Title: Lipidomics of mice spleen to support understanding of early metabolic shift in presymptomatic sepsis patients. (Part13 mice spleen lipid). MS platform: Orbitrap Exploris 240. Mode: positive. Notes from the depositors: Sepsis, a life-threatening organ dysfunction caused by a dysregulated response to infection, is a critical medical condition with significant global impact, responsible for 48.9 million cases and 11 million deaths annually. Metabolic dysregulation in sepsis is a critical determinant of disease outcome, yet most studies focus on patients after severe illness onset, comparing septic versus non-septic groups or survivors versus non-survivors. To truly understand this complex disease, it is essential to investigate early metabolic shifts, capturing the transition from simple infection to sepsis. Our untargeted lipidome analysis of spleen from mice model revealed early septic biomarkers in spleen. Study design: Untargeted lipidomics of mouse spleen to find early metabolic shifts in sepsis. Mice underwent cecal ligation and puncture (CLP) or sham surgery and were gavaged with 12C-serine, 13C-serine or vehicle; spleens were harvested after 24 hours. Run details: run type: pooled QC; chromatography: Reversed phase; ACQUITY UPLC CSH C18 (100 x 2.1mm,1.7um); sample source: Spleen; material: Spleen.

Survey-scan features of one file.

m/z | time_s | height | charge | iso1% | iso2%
202.078 | 837 | 3.6e7 | 1 | 10 | -
1248.374 | 837 | 2.3e7 | 1 | 105 | -
1241.274 | 837 | 1.4e7 | 1 | 112 | -
1221.532 | 837 | 1.2e7 | 1 | 96 | 72
1222.201 | 837 | 1.0e7 | 3 | 119 | -
1223.200 | 837 | 7.5e6 | 3 | 119 | -
1136.253 | 837 | 2.1e7 | - | - | -
1117.243 | 837 | 9.2e6 | 1 | 99 | 53
1116.243 | 837 | 7.4e6 | - | - | -
1191.317 | 838 | 1.8e7 | 1 | 108 | 62
1190.314 | 838 | 1.4e7 | - | - | -
801.684 | 838 | 1.0e7 | 1 | 44 | -
1138.251 | 838 | 8.1e6 | 1 | 45 | -
1040.336 | 839 | 7.4e8 | 1 | 102 | 93
1096.399 | 839 | 2.6e7 | 1 | 106 | 100
1292.239 | 839 | 2.1e7 | 1 | 109 | 100
1236.177 | 839 | 1.7e7 | 1 | 121 | -
1384.289 | 839 | 1.3e7 | - | - | -
1069.367 | 839 | 1.2e7 | 1 | 74 | 43
1068.366 | 839 | 9.1e6 | - | - | -
1056.276 | 840 | 4.6e7 | 1 | 94 | 91
737.546 | 840 | 1.1e7 | - | - | -
1112.339 | 840 | 1.1e7 | 1 | 106 | 109
1443.257 | 840 | 9.4e6 | 1 | 106 | 70
818.225 | 840 | 9.1e6 | 1 | 72 | 60
860.326 | 841 | 4.2e7 | 1 | 82 | 65
1176.210 | 842 | 1.7e8 | 1 | 113 | -
1232.273 | 842 | 4.6e7 | 1 | 118 | -
1130.350 | 842 | 1.7e7 | 1 | 91 | 103
1204.239 | 842 | 1.0e7 | 1 | 101 | 82
1219.257 | 842 | 9.6e6 | 1 | 91 | 65
1218.257 | 842 | 7.8e6 | - | - | -
1074.288 | 843 | 3.2e7 | 1 | 102 | 102
1116.243 | 847 | 1.3e8 | 1 | 108 | 109
1172.306 | 847 | 2.6e7 | 1 | 108 | 108
1144.273 | 847 | 8.2e6 | 1 | 92 | 79
1326.228 | 848 | 2.1e7 | 1 | 123 | -
1206.299 | 848 | 1.2e7 | 1 | 116 | -
996.310 | 848 | 1.1e8 | 1 | 99 | 92
736.543 | 848 | 2.1e7 | - | - | -
1176.210 | 850 | 9.5e7 | 1 | 108 | -
1232.273 | 850 | 3.3e7 | 1 | 113 | -
1269.259 | 850 | 1.7e7 | - | - | -
1266.260 | 850 | 1.7e7 | 1 | 121 | -
1225.300 | 850 | 9.7e6 | 1 | 112 | 73
832.241 | 851 | 4.5e7 | 1 | 82 | 66
966.226 | 852 | 4.2e7 | 1 | 92 | 82
816.300 | 852 | 1.7e7 | 1 | 82 | 59
1336.404 | 852 | 1.4e7 | 1 | 124 | -
1294.365 | 853 | 1.2e9 | 1 | 123 | -
1350.427 | 853 | 1.0e8 | 1 | 128 | -
202.078 | 853 | 2.4e7 | 1 | 11 | -
1315.293 | 853 | 1.0e7 | 1 | 118 | -
1294.567 | 853 | 9.1e6 | 1 | 101 | -
1294.165 | 853 | 8.8e6 | 1 | 102 | -
1322.398 | 853 | 1.7e7 | 1 | 119 | -
815.700 | 855 | 2.8e7 | 1 | 54 | 14
619.527 | 856 | 1.9e7 | 1 | 41 | 10
614.572 | 856 | 1.4e7 | 1 | 41 | 8
1216.065 | 856 | 1.0e7 | 1 | 74 | 30
579.535 | 856 | 7.2e6 | 1 | 39 | -
647.459 | 857 | 7.4e6 | 1 | 45 | -
1056.276 | 858 | 3.2e7 | 1 | 101 | 102
1114.355 | 859 | 6.6e8 | 1 | 106 | 103
1171.418 | 859 | 4.0e7 | 1 | 89 | 61
1170.417 | 859 | 3.4e7 | - | - | -
1143.385 | 859 | 1.1e7 | 1 | 91 | 54
1142.384 | 859 | 8.9e6 | - | - | -
1130.295 | 860 | 2.4e7 | - | - | -
1131.296 | 861 | 2.9e7 | 1 | 100 | 67
648.629 | 863 | 4.5e7 | 1 | 50 | 15
670.611 | 863 | 2.2e7 | 1 | 47 | 12
630.618 | 863 | 1.3e7 | 1 | 45 | 13
721.718 | 863 | 1.0e7 | 1 | 62 | 16
934.345 | 865 | 4.2e7 | 1 | 87 | 78
1266.261 | 865 | 2.0e7 | 1 | 125 | -
812.698 | 865 | 1.2e7 | 1 | 53 | 18
622.614 | 865 | 8.2e6 | 1 | 42 | 13
834.680 | 865 | 7.2e6 | 1 | 55 | 19
1206.294 | 866 | 1.2e7 | 1 | 114 | -
1385.288 | 866 | 9.3e6 | 1 | 69 | 41
1382.290 | 866 | 8.6e6 | 1 | 128 | -
1056.276 | 867 | 1.6e7 | 1 | 101 | 101
1396.411 | 867 | 1.5e7 | 1 | 117 | -
1369.166 | 867 | 8.0e6 | 1 | 93 | 82
1368.384 | 868 | 8.5e8 | 1 | 129 | -
1424.446 | 868 | 8.4e7 | 1 | 139 | -
1070.329 | 868 | 4.0e7 | 1 | 100 | 93
202.078 | 868 | 1.1e7 | 1 | 12 | -
1410.423 | 868 | 9.8e6 | 1 | 132 | -
906.259 | 874 | 2.9e7 | 1 | 83 | 74
1322.322 | 875 | 9.5e6 | 1 | 123 | -
1188.374 | 876 | 4.2e8 | 1 | 116 | -
1245.437 | 876 | 3.8e7 | 1 | 100 | 72
1244.436 | 876 | 3.0e7 | - | - | -
890.319 | 876 | 1.2e7 | 1 | 86 | 70
202.078 | 876 | 1.1e7 | 1 | 11 | -
1206.304 | 878 | 2.1e7 | 1 | 88 | 77
1262.368 | 878 | 7.9e6 | 1 | 92 | 87
1204.314 | 878 | 1.3e7 | 1 | 107 | -
1442.403 | 881 | 4.4e8 | 1 | 136 | -
1498.465 | 881 | 1.1e7 | 1 | 103 | -
1144.347 | 885 | 3.1e7 | 1 | 108 | 110
1008.364 | 886 | 3.0e7 | 1 | 92 | 81
647.559 | 887 | 1.0e7 | 1 | 41 | 11
642.603 | 887 | 7.5e6 | 1 | 47 | 10
1458.232 | 888 | 7.5e6 | 1 | 143 | -
1461.232 | 888 | 1.0e7 | 1 | 72 | 45
1208.292 | 890 | 1.1e7 | 1 | 81 | 46
1262.393 | 891 | 2.9e8 | 1 | 119 | -
1319.456 | 891 | 3.5e7 | 1 | 98 | 79
1318.455 | 891 | 2.6e7 | - | - | -
202.078 | 891 | 7.0e6 | 1 | 10 | -
1460.232 | 892 | 1.2e7 | - | - | -
1325.323 | 892 | 7.8e6 | - | - | -
980.278 | 894 | 1.3e7 | 1 | 95 | 87
650.645 | 895 | 7.9e6 | 1 | 50 | 12
699.596 | 897 | 1.8e7 | 1 | 48 | 13
772.685 | 897 | 1.8e7 | 1 | 52 | 16
1308.217 | 897 | 1.5e7 | 1 | 127 | -
721.578 | 898 | 9.9e6 | 1 | 43 | 13
1219.367 | 900 | 2.0e7 | 1 | 103 | 77
1218.366 | 900 | 1.6e7 | - | - | -
1082.383 | 903 | 2.2e7 | 1 | 100 | 91
1336.412 | 905 | 1.6e8 | 1 | 130 | -
1392.474 | 905 | 1.7e7 | 1 | 137 | -
812.655 | 906 | 1.6e7 | 1 | 66 | 19
1054.297 | 911 | 1.1e7 | 1 | 102 | 100
1293.386 | 914 | 1.1e7 | 1 | 107 | 81
1292.385 | 914 | 8.5e6 | - | - | -
1410.431 | 918 | 1.0e8 | 1 | 136 | -
1467.493 | 918 | 2.1e7 | 1 | 111 | 91
1466.493 | 918 | 1.4e7 | - | - | -
1156.401 | 918 | 1.5e7 | 1 | 112 | 105
1484.450 | 929 | 4.9e7 | 1 | 141 | -
1230.421 | 932 | 9.4e6 | 1 | 114 | -
915.266 | 935 | 1.2e7 | 2 | 177 | -
952.275 | 944 | 1.6e7 | 2 | 180 | -
989.285 | 952 | 1.3e7 | 2 | 192 | -
700.628 | 955 | 7.8e6 | 1 | 48 | 13
1026.294 | 960 | 1.1e7 | 2 | 186 | -
1063.303 | 968 | 7.1e6 | 2 | 199 | -
872.770 | 970 | 8.6e6 | 1 | 59 | 21
898.786 | 971 | 7.6e6 | 1 | 61 | 33
1100.813 | 975 | 1.0e7 | 2 | 155 | -
829.798 | 983 | 1.3e7 | 1 | 55 | 17
874.786 | 986 | 1.3e7 | 1 | 58 | 24
900.802 | 987 | 7.5e6 | 1 | 63 | -
